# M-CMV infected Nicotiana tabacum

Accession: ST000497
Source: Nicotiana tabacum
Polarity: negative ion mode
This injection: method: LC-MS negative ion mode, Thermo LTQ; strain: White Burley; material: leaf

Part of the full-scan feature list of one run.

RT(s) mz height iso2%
313 387.3 1.9e3 -
313 128.1 1.6e3 -
313 513.2 1.2e3 -
313 888.1 1.1e3 -
313 306.5 9.8e2 -
314 320.6 4.2e3 -
314 391.3 1.8e3 -
314 655.2 1.8e3 -
314 451.4 1.5e3 -
314 464.6 1.2e3 -
314 804.0 1.2e3 -
314 448.9 1.1e3 -
314 467.5 1.0e3 -
314 679.2 1.0e3 -
314 893.8 1.3e3 -
314 449.5 9.9e2 -
314 463.6 9.5e2 -
315 596.5 6.4e3 -
315 551.3 5.1e3 -
315 221.2 4.1e3 -
315 883.5 3.9e3 -
315 657.4 3.3e3 -
315 537.2 3.1e3 -
315 858.7 2.8e3 -
315 592.7 2.1e3 -
315 369.5 1.8e3 -
315 953.1 1.8e3 -
315 837.1 1.3e3 -
315 720.1 7.5e2 -
315 211.2 2.8e3 -
315 142.2 1.5e3 -
315 668.4 1.2e3 -
315 591.9 1.2e3 -
315 328.4 1.2e3 -
315 607.5 8.4e2 -
316 399.2 3.2e3 -
316 465.4 2.3e3 -
316 120.1 1.7e3 -
316 817.8 1.6e3 -
316 86.1 1.2e3 -
316 905.1 8.9e2 -
316 111.3 4.6e3 -
316 529.3 4.6e3 16
316 380.7 2.9e3 -
316 651.4 1.8e3 -
316 489.6 1.7e3 -
316 907.8 1.5e3 -
316 490.6 1.3e3 -
316 743.6 1.3e3 -
316 407.4 1.1e3 -
316 247.2 7.8e2 -
317 413.3 5.3e3 -
317 869.3 2.9e3 -
317 384.6 2.9e3 -
317 354.4 2.6e3 -
317 675.0 2.5e3 -
317 336.5 1.7e3 -
317 416.4 1.3e3 -
317 816.2 1.3e3 -
317 242.3 6.3e3 -
317 504.8 1.6e3 -
317 212.3 1.1e3 -
317 708.9 9.4e2 -
317 957.8 8.3e2 -
318 662.2 3.4e3 -
318 818.2 2.4e3 -
318 830.5 1.8e3 -
318 303.4 1.6e3 -
318 107.9 1.4e3 -
318 389.2 1.3e3 -
318 781.6 8.2e2 -
318 549.4 7.2e2 -
318 930.0 5.2e3 -
318 370.6 1.5e3 -
318 954.5 1.2e3 -
318 622.7 8.9e2 -
318 296.5 5.7e3 -
318 505.3 5.3e3 -
318 349.3 5.2e3 -
318 711.6 3.3e3 -
318 710.6 3.2e3 -
318 610.7 3.1e3 -
318 872.4 3.0e3 -
318 929.0 3.0e3 -
318 598.1 2.8e3 -
318 932.1 2.7e3 -
318 401.1 2.3e3 -
318 564.8 1.9e3 -
318 628.7 1.8e3 -
318 507.4 1.7e3 -
318 652.6 1.5e3 -
318 854.5 9.8e2 -
318 754.7 9.5e2 -
318 240.2 9.4e2 -
318 585.6 8.6e2 -
319 398.3 4.5e3 -
319 705.0 2.4e3 -
319 381.2 2.0e3 -
319 904.2 1.7e3 -
319 414.3 1.1e3 -
319 886.1 4.0e3 -
319 597.7 2.9e3 -
319 356.3 2.1e3 -
319 809.6 1.7e3 -
319 731.1 9.7e2 -
320 207.2 3.1e3 -
320 794.2 2.6e3 -
320 270.3 2.5e3 -
320 440.5 1.6e3 -
320 690.6 1.5e3 -
320 741.7 5.9e3 -
320 972.1 5.8e3 -
320 361.3 5.3e3 -
320 729.7 4.6e3 -
320 613.8 3.4e3 -
320 188.2 3.0e3 -
320 352.4 2.8e3 -
320 274.0 2.7e3 -
320 651.7 2.6e3 -
320 154.2 2.4e3 -
320 778.9 2.2e3 -
320 536.7 2.2e3 -
320 658.0 2.1e3 -
320 441.4 1.5e3 -
320 604.5 1.4e3 -
320 555.5 1.3e3 -
321 659.0 5.8e3 -
321 464.8 4.5e3 -
321 943.3 4.4e3 -
321 673.2 3.8e3 -
321 751.6 3.7e3 -
321 399.0 3.3e3 -
321 407.2 3.2e3 -
321 779.5 2.7e3 -
321 793.1 2.6e3 -
321 864.2 2.6e3 -
321 421.1 2.4e3 -
321 530.3 2.3e3 -
321 566.8 1.8e3 -
321 758.4 1.6e3 -
321 271.3 6.0e3 -
321 819.7 5.9e3 -
321 317.4 5.8e3 -
321 545.5 5.7e3 -
321 425.4 4.2e3 -
321 190.4 3.8e3 -
321 409.3 2.8e3 -
321 951.4 2.2e3 -
321 732.9 2.0e3 -
321 512.8 1.3e3 -
321 305.3 4.6e3 -
321 652.4 3.9e3 -
321 285.4 3.0e3 -
321 306.5 2.9e3 -
321 903.6 2.5e3 -
321 742.7 2.2e3 -
321 382.4 1.8e3 -
321 901.6 1.5e3 -
322 144.4 4.8e3 -
322 392.3 4.1e3 -
322 668.7 2.6e3 -
322 515.9 2.3e3 -
322 141.1 1.9e3 -
322 208.2 1.8e3 -
322 959.9 1.1e3 -
322 807.6 3.7e3 -
322 944.6 2.3e3 -
322 843.7 2.2e3 -
322 200.3 1.4e3 -
323 756.7 4.8e3 -
323 653.0 3.9e3 -
323 695.0 3.4e3 -
323 370.6 3.1e3 -
323 394.0 3.0e3 -
323 415.3 3.0e3 -
323 888.2 2.8e3 -
323 902.7 2.7e3 -
323 489.4 2.5e3 -
323 589.6 2.2e3 -
323 616.7 2.1e3 -
323 958.3 2.1e3 -
323 689.7 1.9e3 -
323 280.6 1.8e3 -
323 128.2 1.6e3 -
323 390.2 8.5e2 -
323 929.6 4.1e3 -
323 275.3 4.0e3 -
323 395.3 3.5e3 -
323 822.2 3.3e3 -
323 692.5 1.6e3 -
323 358.3 1.2e3 -
323 209.1 1.1e3 -
323 955.0 1.7e3 -
323 261.2 1.5e3 -
323 478.6 1.3e3 -
324 609.4 3.8e3 -
324 638.2 3.4e3 -
324 182.2 2.6e3 -
324 537.5 2.5e3 -
324 631.5 2.2e3 -
324 598.9 1.7e3 -
324 455.3 1.3e3 -
324 314.2 6.4e3 -
324 658.5 6.2e3 -
324 250.4 6.2e3 -
324 239.3 6.2e3 -
324 930.8 6.0e3 -
324 585.9 5.8e3 -
324 771.5 5.6e3 -
324 613.8 4.2e3 -
324 876.7 3.8e3 -
324 338.3 3.8e3 -
324 527.5 3.7e3 -
324 710.4 3.4e3 -
324 842.1 3.4e3 -
324 953.2 3.2e3 -
324 498.6 2.8e3 -
324 682.4 2.5e3 -
324 342.4 2.0e3 -
324 174.1 1.9e3 -
324 694.0 1.5e3 -
324 463.3 1.4e3 -
325 869.5 5.1e3 -
325 858.9 5.0e3 -
325 172.4 4.9e3 -
325 700.6 4.7e3 -
325 357.5 3.8e3 -
325 586.5 3.7e3 -
325 823.3 2.7e3 -
325 755.6 2.4e3 -
325 222.3 1.4e3 -
325 739.7 4.3e3 -
325 351.3 4.1e3 -
325 680.3 2.7e3 -
325 497.6 2.5e3 -
325 753.4 1.9e3 -
325 868.2 1.9e3 -
325 737.7 1.9e3 -
325 363.5 1.7e3 -
325 310.5 1.6e3 -
325 501.4 1.4e3 -
325 655.6 6.5e3 -
325 750.7 6.2e3 -
325 343.3 5.8e3 -
325 844.3 5.2e3 -
325 794.5 3.6e3 -
325 473.0 3.5e3 -
325 683.5 3.3e3 -
325 627.6 3.0e3 -
325 361.4 2.9e3 -
325 324.2 2.1e3 -
325 193.1 2.0e3 -
325 858.0 2.0e3 -
325 693.2 1.8e3 -
325 776.7 1.6e3 -
325 715.9 1.4e3 -
325 573.4 1.2e3 -
325 273.3 1.0e3 -
326 608.8 6.3e3 -
326 221.3 6.2e3 -
326 724.6 4.7e3 -
326 286.3 3.5e3 -
326 490.8 2.9e3 -
326 464.3 2.9e3 -
326 839.6 1.6e3 -
326 703.0 1.6e3 -
326 659.0 5.3e3 -
326 554.5 4.9e3 -
326 529.6 4.0e3 -
326 641.7 4.0e3 -
326 360.6 3.8e3 -
326 625.2 2.8e3 -
326 443.5 2.3e3 -
326 690.0 2.2e3 -
326 479.5 1.2e3 -
327 579.6 4.8e3 -
327 640.3 4.7e3 -
327 770.5 3.9e3 -
327 423.5 3.7e3 -
327 674.2 3.6e3 -
327 972.1 3.2e3 -
327 673.0 3.0e3 -
327 156.3 3.0e3 -
327 763.7 1.8e3 -
327 442.5 1.6e3 -
327 696.1 1.4e3 -
327 209.3 1.2e3 -
327 905.4 1.2e3 -
327 628.7 3.8e3 -
327 971.3 2.2e3 -
327 354.4 4.4e3 -
327 245.3 3.2e3 -
327 563.7 2.3e3 -
327 693.6 1.8e3 -
327 541.6 1.8e3 -
327 503.4 1.7e3 -
328 580.6 2.8e3 -
328 263.4 2.7e3 -
328 641.9 2.1e3 -
328 685.4 2.1e3 -
328 188.3 1.6e3 -
328 197.2 1.4e3 -
328 426.7 1.3e3 -
328 564.7 4.2e3 -
328 226.3 3.3e3 -
328 384.0 3.2e3 -
328 684.5 2.8e3 -
328 565.8 2.7e3 -
328 865.2 2.4e3 -
328 930.2 2.4e3 -
328 686.7 1.8e3 -
328 335.4 1.8e3 -
328 305.5 1.6e3 -
328 542.5 1.5e3 -
328 108.0 1.1e3 -
328 289.4 1.1e3 -
329 830.3 3.8e3 -
329 878.0 2.9e3 -
329 689.5 2.4e3 -
329 198.2 2.3e3 -
329 376.4 2.1e3 -
329 615.4 2.4e3 -
329 551.7 2.1e3 -
329 690.9 2.1e3 -
329 497.5 2.0e3 -
329 891.3 1.7e3 -
329 128.1 1.3e3 -
329 637.6 4.8e3 -
329 695.7 4.1e3 -
329 369.5 3.9e3 -
329 762.7 3.1e3 -
329 465.5 3.0e3 -
329 896.3 2.8e3 -
329 428.6 2.2e3 -
329 315.4 1.8e3 -
330 810.7 3.9e3 -
330 499.5 3.4e3 -
330 249.3 3.3e3 -
330 479.5 2.2e3 -
330 493.5 2.2e3 -
330 578.8 1.0e3 -
330 858.9 6.1e3 -
330 651.8 4.4e3 -
330 783.7 4.2e3 -
330 652.8 4.1e3 -
330 313.2 3.4e3 -
330 644.0 2.8e3 -
330 813.7 2.4e3 -
330 424.5 2.2e3 -
330 839.9 2.1e3 -
330 383.4 1.7e3 -
330 745.6 1.3e3 -
330 548.7 1.2e3 -
331 550.6 5.2e3 -
331 955.9 4.1e3 -
331 682.8 4.0e3 -
331 672.0 3.0e3 -
331 683.9 3.0e3 -
331 613.4 2.9e3 -
331 777.7 2.3e3 -
331 955.0 2.1e3 -
331 523.5 2.0e3 -
331 930.8 2.0e3 -
331 258.4 1.9e3 -
331 741.7 1.7e3 -
331 957.7 1.6e3 -
331 952.8 1.5e3 -
331 696.6 3.2e3 -
331 796.6 2.1e3 -
331 900.2 1.4e3 -
331 907.6 6.4e3 -
331 920.6 6.3e3 -
331 658.1 2.8e3 -
331 734.7 1.7e3 -
331 211.2 1.6e3 -
331 438.6 1.2e3 -
332 692.9 5.1e3 -
332 596.8 4.9e3 -
332 903.4 4.7e3 -
332 792.8 4.6e3 -
332 803.9 3.9e3 -
332 681.7 3.5e3 -
332 235.3 3.4e3 -
332 398.0 2.8e3 -
332 864.9 2.7e3 -
332 705.0 2.2e3 -
332 840.8 1.9e3 -
332 471.4 1.8e3 -
332 422.8 1.4e3 -
332 981.4 1.3e3 -
332 693.8 5.7e3 -
332 664.9 4.8e3 -
332 840.4 4.7e3 -
332 809.7 4.7e3 -
332 507.7 4.4e3 -
332 691.8 3.9e3 -
332 710.5 3.5e3 -
332 553.5 3.1e3 -
332 750.5 3.0e3 -
332 116.0 1.9e3 -
